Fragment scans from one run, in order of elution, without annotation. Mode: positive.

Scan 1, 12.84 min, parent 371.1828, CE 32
304.9407:100 322.9512:98 218.8674:90 220.8845:87 202.8684:67 353.1730:63 164.8183:57

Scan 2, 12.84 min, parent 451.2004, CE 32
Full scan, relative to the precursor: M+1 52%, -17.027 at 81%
312.4671:100 273.7988:96 216.7176:96

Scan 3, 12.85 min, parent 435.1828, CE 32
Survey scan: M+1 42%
403.1552:100 371.1372:88 321.1213:74

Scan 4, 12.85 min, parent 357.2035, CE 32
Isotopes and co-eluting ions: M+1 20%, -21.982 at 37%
357.2037:100

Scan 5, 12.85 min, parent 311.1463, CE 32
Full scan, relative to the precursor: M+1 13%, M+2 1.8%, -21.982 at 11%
311.1464:100 267.1562:2

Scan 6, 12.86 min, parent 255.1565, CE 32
84.9598:100 222.9946:50 213.0105:43 241.0052:39 208.9785:38 194.9991:24 240.9396:24 226.9821:23 139.0733:17 164.9893:16 196.9201:16 196.9579:14 190.9692:11 80.9476:11 146.9786:9 185.9282:9 102.9706:9 182.9981:8 225.0461:8 227.0310:8 186.9352:7 231.0237:7

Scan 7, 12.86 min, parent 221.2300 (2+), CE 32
163.0065:100 175.0062:80 129.1385:50 84.9594:42 161.0126:32 203.2227:31 112.1119:26 144.9962:23 160.9896:21 118.9796:19 90.9765:19 99.0802:18 207.0144:17 57.0704:11 95.0851:11 206.9285:11 147.0117:10 188.9217:10 175.1097:10 133.1009:10 179.0221:9 172.9917:9

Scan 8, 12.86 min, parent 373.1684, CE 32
203.0593:100 157.0536:71 355.1639:66 175.0648:59 84.9601:44 291.0933:32 265.0735:26 173.0487:22 56.9656:19 155.0395:18 139.0443:16 273.0840:16 301.1415:16 197.0492:15 247.0642:15 165.0230:14 183.0340:13 329.1262:13 221.0726:12 195.0326:11 255.1421:10 245.8286:9

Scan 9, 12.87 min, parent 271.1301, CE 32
271.1300:100 84.9596:33 257.0332:18 224.9617:17 200.8784:14 218.8898:14 216.8730:13 201.1264:11 109.1020:10 211.9383:10 178.9992:10 159.0771:9

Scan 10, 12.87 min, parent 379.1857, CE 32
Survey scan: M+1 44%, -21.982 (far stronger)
379.1816:100 302.8016:2 320.6904:2 365.1214:2

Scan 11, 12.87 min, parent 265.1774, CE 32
202.9874:100 220.9961:90 251.0094:68 84.9603:67 227.9519:63 232.9985:57 237.9088:46 146.9746:39 96.9383:36 208.8853:28 206.8693:25 80.9488:25 219.8986:25 176.8996:24 250.9558:24 144.9592:23 237.0325:23

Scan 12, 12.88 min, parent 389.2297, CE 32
357.1993:100 191.0370:64 375.1986:41 173.0263:41 371.1401:31 289.0513:21 80.9476:21 238.2266:18 299.0930:18 216.7847:16 55.0549:14

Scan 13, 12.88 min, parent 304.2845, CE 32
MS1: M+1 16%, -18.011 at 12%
256.2633:100 91.0544:64 212.2371:43 58.0654:26 220.8839:23 218.8699:23 88.0756:21 122.0815:19 74.0600:12 118.0863:11 202.8736:11 56.0495:11 286.2727:7 201.8658:6 67.9347:6 234.8977:6 219.8767:6 57.0701:5 290.9636:5 71.0851:5 203.8833:4 242.9049:4

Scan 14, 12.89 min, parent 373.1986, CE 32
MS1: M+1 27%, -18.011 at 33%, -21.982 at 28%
373.1958:100 355.1592:15 203.0589:11 265.0724:10 157.0546:7 175.0653:6 247.0642:5 84.9600:4 173.0500:3 183.0320:2 56.9653:2 301.1363:2

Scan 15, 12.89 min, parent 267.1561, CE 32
267.1538:100 235.1646:10 106.9635:6 206.9232:4 220.9515:4 252.8964:4 222.8852:4 80.9481:3 84.9595:3 147.0322:3 53.0637:2

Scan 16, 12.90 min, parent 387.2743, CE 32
355.1856:100 373.1693:56 285.1436:19 277.2198:4 356.1867:4 109.0480:4 80.9480:3 77.9859:3

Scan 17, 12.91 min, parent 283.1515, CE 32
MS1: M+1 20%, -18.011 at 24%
251.1826:100 84.9598:71 265.1927:61 187.1119:32 213.1211:29 269.0646:24 145.1001:22 251.0790:21 89.0595:21

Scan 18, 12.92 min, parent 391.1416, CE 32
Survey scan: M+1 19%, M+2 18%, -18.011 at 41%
373.1675:100 149.0235:40 319.1201:35 185.0110:26 355.1608:24 265.0812:21 203.0204:21 247.0616:19 359.1909:15 301.1107:14 140.9845:12 131.0004:11 217.0539:10 377.1833:10 183.0326:8 237.0417:7 191.0023:7 165.0225:7 184.0034:7 211.0255:6 177.0221:6 167.0340:6

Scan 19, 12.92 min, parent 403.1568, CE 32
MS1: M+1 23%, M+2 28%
371.1301:100 389.1413:37 213.0364:19 72.9370:9 243.0459:9 357.1928:8 299.1069:6 166.9796:5 179.0164:4 319.0997:4 182.9737:4 178.9795:4 70.9579:4 269.0975:4 56.9426:3 91.0547:3 81.0333:3 55.9348:3 192.9958:3 215.0514:3 175.0205:3

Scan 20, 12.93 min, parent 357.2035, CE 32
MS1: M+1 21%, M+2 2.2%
357.2035:100 339.1916:3

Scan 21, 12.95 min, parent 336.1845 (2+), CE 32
318.2144:100 373.1695:81 218.8692:80 300.2069:79 202.8745:53 322.9185:46 220.8853:44 308.8951:34 290.9668:33 355.1667:30 304.9338:28 467.0364:28 208.8838:27 73.5220:25 172.1227:25 66.9236:24 284.6911:24 113.7079:23

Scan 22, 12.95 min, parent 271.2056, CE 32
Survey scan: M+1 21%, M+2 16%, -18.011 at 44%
84.9600:100 253.1959:81 224.9589:52 257.0345:48 187.1117:44 187.1478:43 218.8890:36 173.0978:35 256.9041:35 95.0854:34 131.0861:34 257.0988:33 211.9389:33 238.9701:33 183.1207:32 224.9013:31 216.8724:30 117.0698:30 169.1008:30 109.0660:28 242.9632:28 256.9688:27

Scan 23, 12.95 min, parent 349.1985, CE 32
349.1976:100 272.9821:3 299.2014:1 215.1448:1 139.0153:1 281.1924:1

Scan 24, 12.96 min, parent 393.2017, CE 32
379.1833:100 80.9479:31 302.7888:30 361.1759:28 226.2187:22 78.9891:21 134.9322:20 57.9702:19

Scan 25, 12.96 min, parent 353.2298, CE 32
283.1284:100 80.9475:47 266.9821:45 119.9874:37 206.8153:35

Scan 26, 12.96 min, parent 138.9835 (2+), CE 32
113.9593:100 221.2264:93 185.6097:93 75.4812:92 89.8241:90 179.0760:89 61.3931:89

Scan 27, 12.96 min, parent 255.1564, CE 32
84.9597:100 222.9935:51 213.0094:40 241.0060:38 208.9780:36 226.9832:26 164.9881:23 240.9394:22 194.9996:20 139.0736:19 196.9207:16 196.9580:14 190.9704:14 146.9789:11 182.9990:10 80.9485:10 231.0189:10 225.0438:9 186.9364:9 98.9843:9 203.9398:8 227.0319:7

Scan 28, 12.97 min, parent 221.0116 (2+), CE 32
163.0068:100 175.0060:86 129.1389:47 84.9603:42 144.9963:41 161.0154:36 112.1124:28 203.2249:25 160.9898:24 99.0804:19 118.9804:18 90.9769:18 193.0161:16 95.0857:15 109.1015:15 147.0123:15 203.1850:14 207.0126:14 179.0249:11 57.0702:11 172.9909:11 192.9116:10

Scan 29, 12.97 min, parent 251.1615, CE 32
98.9844:100 251.1628:67 173.0121:47 161.0108:34 206.9802:29 219.0171:20 236.9894:18 188.9697:14 174.9913:14 84.9593:13 80.9477:12 191.0228:10 218.9771:10 143.0010:10 99.0798:10 139.0736:10 219.0573:9 95.0849:8 93.0705:8 116.9836:7 82.9452:7 107.0866:6

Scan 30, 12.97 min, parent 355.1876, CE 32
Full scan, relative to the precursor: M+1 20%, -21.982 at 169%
355.1846:100 239.1618:7 285.1447:6 156.0050:2

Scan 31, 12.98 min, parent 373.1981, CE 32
355.1660:100 134.2432:24 94.3623:22

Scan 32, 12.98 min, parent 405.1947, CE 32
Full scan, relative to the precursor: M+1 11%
373.1683:100 391.1794:95 355.1579:24 405.1926:11 265.1151:8 195.0338:5 369.2089:5 247.1057:5 177.0214:5 253.1246:5 351.1935:4

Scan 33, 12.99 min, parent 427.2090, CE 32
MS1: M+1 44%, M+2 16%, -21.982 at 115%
389.1410:100 391.1461:90 80.9481:79 341.1393:66

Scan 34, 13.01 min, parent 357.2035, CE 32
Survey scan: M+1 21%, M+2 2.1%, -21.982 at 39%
357.2034:100 339.1915:1

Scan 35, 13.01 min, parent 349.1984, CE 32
272.9820:100 299.2016:27 139.0144:26

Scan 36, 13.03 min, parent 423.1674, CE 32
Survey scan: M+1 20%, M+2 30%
391.1443:100 337.1302:39 373.1476:28 319.1228:23 409.1592:17 377.1917:7 359.2117:7 405.1783:7 80.9485:6

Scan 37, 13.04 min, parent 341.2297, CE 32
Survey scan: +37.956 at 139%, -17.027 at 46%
341.2332:100 323.2105:11 95.0845:6

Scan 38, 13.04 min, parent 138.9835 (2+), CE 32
76.7188:100 68.6271:94

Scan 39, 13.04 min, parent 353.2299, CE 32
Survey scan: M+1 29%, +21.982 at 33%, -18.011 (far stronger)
353.2338:100 283.1346:4 274.9799:1 54.9338:1 276.9892:1 336.7043:1

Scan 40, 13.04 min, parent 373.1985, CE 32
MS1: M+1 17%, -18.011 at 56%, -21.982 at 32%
373.1944:100 355.1716:5 80.9476:3 305.7189:2 100.1109:2

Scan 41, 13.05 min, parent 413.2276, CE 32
301.1411:100 381.2012:82 189.0171:34 363.1896:15 95.9342:14 285.1375:14 103.9760:13 90.0438:12

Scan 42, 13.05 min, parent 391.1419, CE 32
149.0232:100 373.2311:32 277.0957:13

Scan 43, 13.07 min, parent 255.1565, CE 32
84.9598:100 222.9940:50 213.0099:44 241.0052:37 208.9789:36 194.9998:25 226.9892:24 164.9880:21 240.9389:20 196.9202:16 139.0734:14 146.9787:12 196.9570:12 190.9692:11 80.9482:11 183.0003:11 225.0417:11 186.9368:9 231.0204:9 168.9248:9 102.9705:9 223.1892:8

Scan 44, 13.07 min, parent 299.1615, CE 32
285.1374:100 267.1268:34 281.1891:12 215.1427:9 255.1260:7 169.1014:5 159.0816:4 237.1171:4 253.1955:4 263.1792:3 211.1083:3 185.0965:3 239.1803:3 183.1171:3 155.0865:3

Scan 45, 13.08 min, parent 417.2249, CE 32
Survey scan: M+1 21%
355.2249:100 381.2059:50 82.9449:47 113.9483:44 385.1123:43 53.9888:34

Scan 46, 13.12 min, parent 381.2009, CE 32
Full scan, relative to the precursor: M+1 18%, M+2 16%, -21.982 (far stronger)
381.2021:100 363.1903:8 341.2096:3 281.1115:1 149.0227:1

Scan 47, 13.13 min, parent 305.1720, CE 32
305.1678:100 218.8689:18 220.8830:17 202.8725:13 219.8762:6 290.9586:5 67.9351:4 273.1083:4 201.8643:4 203.8786:4 234.8996:3 221.8852:3 51.9402:3 242.9077:2 276.8531:2 230.8675:2 216.8874:1 84.9597:1 84.9370:1 291.1541:1 258.8457:1 217.8625:1

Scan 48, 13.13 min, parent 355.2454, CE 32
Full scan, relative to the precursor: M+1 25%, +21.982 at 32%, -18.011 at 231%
132.9949:100 265.0514:85 285.1421:77 239.1624:64 80.9471:50

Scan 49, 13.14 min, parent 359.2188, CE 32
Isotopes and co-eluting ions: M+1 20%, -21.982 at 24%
359.2191:100 341.2102:1

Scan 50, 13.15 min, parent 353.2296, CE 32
131.0006:100 263.0598:89 219.1760:38 208.9822:37

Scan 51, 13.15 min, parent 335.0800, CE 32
317.2091:100 299.1998:95 251.0257:91 269.0338:54 207.0347:49 225.0444:43 316.2033:29 281.1901:26 81.0690:23 159.1140:20 105.0697:18 84.9597:17 288.9801:17 263.1740:16

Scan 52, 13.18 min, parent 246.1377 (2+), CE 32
183.9119:100 217.9540:53 199.9433:33 213.9590:32 231.9696:26 201.9227:24 203.9393:16 185.9279:10 157.0875:6 165.9023:6 168.9256:6 167.9174:4 219.9342:4 186.9359:4 55.9343:4 232.9289:4 84.9598:4 227.9748:3 219.0280:3

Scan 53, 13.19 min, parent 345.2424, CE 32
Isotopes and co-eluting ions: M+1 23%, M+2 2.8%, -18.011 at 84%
327.2317:100 345.2457:83 215.1425:36 309.2210:34 229.1603:20 131.0865:16 296.9545:16 159.0801:16 119.0853:13 117.0697:13 145.0655:12 105.0698:12 299.2372:12 173.1330:12 137.0955:11 281.2260:11 129.0696:11 95.0855:11 211.1478:11 145.1025:10 133.0646:10 273.2213:10

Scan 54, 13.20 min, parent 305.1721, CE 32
220.8840:100 218.8682:82 202.8738:62 201.8664:28 219.8770:28 290.9597:22 203.8784:19 67.9348:19 242.9057:17 234.8984:15 51.9401:13 216.8874:12 276.8532:12 230.8665:12 221.8835:10 84.9373:9 258.8445:7 84.9595:7 208.8839:6 121.1007:6 232.8856:5 70.9837:5

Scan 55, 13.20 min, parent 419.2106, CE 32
401.2046:100 357.2386:50 373.1729:41 80.9488:25 355.1589:24 331.1941:22 293.1096:22 349.2012:21 311.1104:20 302.7938:17 108.9008:16 383.2014:15 269.1698:14 61.9193:14

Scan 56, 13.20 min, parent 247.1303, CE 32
219.0267:100 233.0425:97 171.0064:52 201.0158:48 189.0157:44 232.9268:40 203.0343:37 84.9597:31 184.9125:24 158.9281:22 215.0330:16 218.9532:16 214.9187:15 200.9483:15 204.9335:12 219.0934:11 214.9626:11 186.9245:11 215.0918:10 183.9132:10 219.0752:10 205.0057:10

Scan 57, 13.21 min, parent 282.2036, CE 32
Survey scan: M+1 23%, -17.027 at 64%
250.1778:100 282.2053:92 84.9594:9 250.2368:4 66.0081:4 134.0966:4 113.9505:3

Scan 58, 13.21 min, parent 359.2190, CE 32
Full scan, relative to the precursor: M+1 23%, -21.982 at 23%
359.2173:100 345.1943:22 327.1830:21 341.2043:9 309.1766:6 339.4072:2 205.9853:2 229.2068:2

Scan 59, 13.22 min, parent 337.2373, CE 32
218.8689:100 220.8844:59 202.8730:41 290.9625:40 308.9720:35 208.8839:28 301.2123:26 322.9230:25 308.8999:23 219.8742:20 258.8621:20 276.8747:17 304.9451:16 203.8758:16 190.8743:16 80.9477:15 201.8680:15 248.8799:14 184.8609:13 272.9522:13 230.8727:13 242.9072:13

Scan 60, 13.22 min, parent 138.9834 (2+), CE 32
139.0731:100 140.2702:81

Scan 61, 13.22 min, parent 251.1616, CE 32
98.9843:100 149.0236:66 173.0113:46 161.0108:36 206.9800:25 80.9476:19 177.0552:17 236.9886:16 84.9594:16 188.9695:16 219.0176:14 174.9926:11 191.0217:11 99.0796:11 219.0584:9 109.1013:8 116.9849:8 142.9985:8 175.0249:7 140.0382:6

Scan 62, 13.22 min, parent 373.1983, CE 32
355.1615:100 183.0357:26 184.0014:23 80.9470:23 334.2892:19

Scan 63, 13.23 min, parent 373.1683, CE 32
355.1606:100 302.7912:25 264.1205:15 115.1426:14

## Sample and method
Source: Homo sapiens
Instrument: Thermo Q Exactive HF-X Orbitrap
Sample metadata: birth outcome: Not-live birth; material: seminal plasma; clinical group: normal semen quality; chromatography: Reversed phase; Acquity UPLC HSS T3 C18 (100 x 2.1mm, 1.8um); seminal quality: NSQ
Title: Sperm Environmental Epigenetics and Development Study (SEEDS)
